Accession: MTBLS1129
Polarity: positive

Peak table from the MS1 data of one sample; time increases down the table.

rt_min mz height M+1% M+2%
3.16 358.714 9.7e3 34 -
3.16 460.252 7.1e3 - -
3.16 218.148 6.1e3 - -
3.16 433.559 4.2e3 - -
3.17 182.189 2.5e4 12 -
3.17 204.104 1.5e4 13 -
3.18 218.151 6.7e3 - -
3.19 241.102 4.0e3 - -
3.19 495.683 3.9e3 61 -
3.20 188.067 4.7e3 - -
3.20 740.565 3.7e3 - -
3.21 799.193 6.9e3 - -
3.21 799.310 6.7e3 - -
3.21 710.501 5.8e3 - -
3.21 799.063 5.6e3 57 -
3.21 710.389 5.2e3 99 -
3.21 913.217 6.1e3 - -
3.21 913.347 4.8e3 - -
3.21 913.066 4.6e3 - -
3.21 913.499 4.4e3 - -
3.21 740.766 3.7e3 - -
3.22 710.608 5.8e3 - -
3.22 799.436 5.3e3 - -
3.22 913.361 5.2e3 - -
3.22 255.945 1.3e4 - -
3.23 560.969 5.5e3 - -
3.24 431.709 1.5e4 50 -
3.25 645.596 1.2e4 40 -
3.25 645.345 9.4e3 96 -
3.25 626.837 5.4e3 - -
3.25 860.120 5.1e3 109 -
3.25 655.082 4.7e3 - -
3.25 655.330 4.0e3 - -
3.25 626.588 4.0e3 83 -
3.25 229.142 3.8e3 - -
3.25 232.169 3.7e3 - -
3.26 273.951 5.1e3 - -
3.27 259.199 2.4e4 12 -
3.27 203.063 1.2e4 15 -
3.28 553.782 1.8e4 - -
3.28 126.991 6.1e3 - -
3.28 554.282 4.8e3 - -
3.28 626.946 1.1e4 - -
3.28 627.151 9.5e3 - -
3.28 783.431 7.5e3 - -
3.28 218.148 6.5e3 - -
3.28 783.178 5.1e3 120 -
3.28 149.044 4.1e3 - -
3.28 256.168 3.9e3 - -
3.29 553.530 1.1e4 102 -
3.29 627.347 8.2e3 - -
3.29 783.423 6.7e3 - -
3.29 273.955 5.3e3 - -
3.29 737.708 5.0e3 157 -
3.30 299.108 2.4e4 - -
3.30 315.076 4.6e3 - -
3.31 299.112 2.1e4 - -
3.31 406.652 4.3e3 43 -
3.31 732.837 9.8e3 - -
3.31 732.592 8.3e3 79 -
3.31 976.115 6.1e3 154 -
3.31 732.339 5.8e3 - -
3.31 742.071 4.4e3 79 -
3.31 742.325 4.3e3 - -
3.31 594.061 4.2e3 - -
3.31 666.854 3.8e3 76 -
3.32 298.044 4.5e3 - -
3.32 744.776 4.1e3 - -
3.32 767.172 4.0e3 - -
3.33 651.056 2.3e4 - -
3.33 830.595 1.4e4 - -
3.33 185.115 1.3e4 - -
3.33 766.931 1.1e4 - -
3.33 906.007 9.9e3 - -
3.33 830.759 9.7e3 - -
3.33 907.023 6.3e3 - -
3.33 849.964 6.0e3 - -
3.33 996.613 5.8e3 - -
3.33 781.416 5.2e3 122 -
3.33 906.827 5.0e3 54 -
3.33 848.162 4.2e3 - -
3.33 705.480 2.2e4 - -
3.33 939.964 2.1e4 - -
3.33 939.853 2.0e4 - -
3.33 846.371 1.8e4 - -
3.33 769.614 1.6e4 - -
3.33 939.740 1.6e4 112 -
3.33 766.705 1.5e4 - -
3.33 766.862 1.3e4 - -
3.33 940.186 1.3e4 - -
3.33 712.016 1.2e4 - -
3.33 712.157 1.2e4 - -
3.33 940.292 8.3e3 - -
3.33 906.107 7.6e3 - -
3.33 712.374 7.1e3 - -
3.33 907.225 6.4e3 - -
3.33 940.408 6.3e3 - -
3.33 714.650 5.7e3 - -
3.33 772.978 5.5e3 - -
3.33 756.373 4.5e3 - -
3.33 755.865 4.2e3 137 -
3.34 846.567 6.5e3 - -
3.34 708.469 4.5e3 - -
3.34 906.473 4.4e3 - -
3.34 713.950 4.6e3 - -
3.34 907.434 4.3e3 - -
3.34 714.061 3.8e3 - -
3.35 240.150 2.2e4 - -
3.35 848.269 4.5e3 - -
3.35 679.853 4.5e3 60 -
3.35 944.186 4.0e3 - -
3.36 536.281 2.7e4 58 -
3.36 237.002 5.6e3 - -
3.36 690.620 4.9e3 - -
3.36 370.506 4.1e3 68 -
3.36 272.936 8.3e3 - -
3.36 527.957 6.5e3 - -
3.36 703.274 5.9e3 116 -
3.36 527.704 5.0e3 - -
3.37 594.549 1.2e4 38 -
3.37 594.302 8.6e3 91 -
3.37 792.061 4.6e3 116 -
3.37 257.135 5.5e3 29 -
3.37 588.163 4.8e3 - -
3.38 588.001 5.6e3 55 -
3.38 588.171 5.3e3 - -
3.38 298.040 4.5e3 - -
3.38 341.130 4.2e3 - -
3.39 655.959 2.1e4 - -
3.39 656.159 1.9e4 - -
3.39 819.691 1.9e4 57 -
3.39 655.757 1.2e4 - -
3.39 656.357 1.1e4 - -
3.39 819.440 1.1e4 153 -
3.39 656.557 6.9e3 - -
3.39 273.955 4.8e3 - -
3.39 829.430 4.7e3 - -
3.39 726.918 4.2e3 - -
3.39 829.184 4.1e3 - -
3.39 786.914 3.7e3 94 -
3.39 663.549 7.4e3 - -
3.40 933.058 2.4e4 - -
3.40 881.227 1.5e4 - -
3.41 932.945 2.8e4 - -
3.41 881.117 1.3e4 - -
3.41 991.632 1.1e4 - -
3.41 997.510 3.8e3 - -
3.42 881.335 1.3e4 - -
3.42 614.579 5.2e3 - -
3.42 834.848 4.9e3 - -
3.42 614.328 3.8e3 - -
3.42 654.354 3.8e3 - -
3.42 388.191 9.4e3 42 -
3.43 203.063 1.5e4 15 -
3.43 842.602 5.7e3 - -
3.43 842.400 5.0e3 - -
3.44 842.803 6.3e3 - -
3.44 236.999 6.0e3 - -
3.44 873.938 4.0e3 93 -
3.44 843.002 3.7e3 - -
3.45 760.583 6.4e3 - -
3.45 640.990 4.1e3 61 -
3.46 255.945 1.3e4 - -
3.46 129.979 4.7e3 - -
3.46 933.295 4.3e3 - -
3.47 760.663 1.3e4 59 -
3.47 760.412 8.5e3 33 -
3.48 304.248 1.0e4 22 -
3.48 229.139 4.6e3 - -
3.49 272.933 9.4e3 - -
3.49 255.942 1.3e4 - -
3.50 331.206 9.7e3 19 -
3.51 98.985 5.8e3 - -
3.52 88.951 2.8e4 - -
3.52 362.886 2.5e4 - -
3.52 316.052 1.7e4 - -
3.52 188.918 1.4e4 - -
3.52 318.875 1.1e4 - -
3.52 231.907 9.3e3 - -
3.52 273.951 7.7e3 - -
3.52 259.990 6.8e3 - -
3.52 100.111 6.0e3 - -
3.52 192.938 4.9e3 - -
3.53 236.999 5.8e3 - -
3.53 601.580 5.6e3 93 -
3.53 273.955 5.1e3 - -
3.54 882.892 8.6e3 78 -
3.54 883.886 5.0e3 - -
3.54 257.979 4.5e3 - -
3.54 712.046 1.1e4 121 -
3.54 171.148 9.6e3 - -
3.54 272.933 9.4e3 - -
3.54 231.910 6.5e3 - -
3.54 620.255 6.2e3 72 -
3.54 465.889 5.8e3 70 -
3.55 232.927 7.7e3 - -
3.55 678.774 2.5e4 - -
3.56 847.961 2.1e4 66 -
3.56 678.975 1.8e4 - -
3.56 678.370 1.3e4 - -
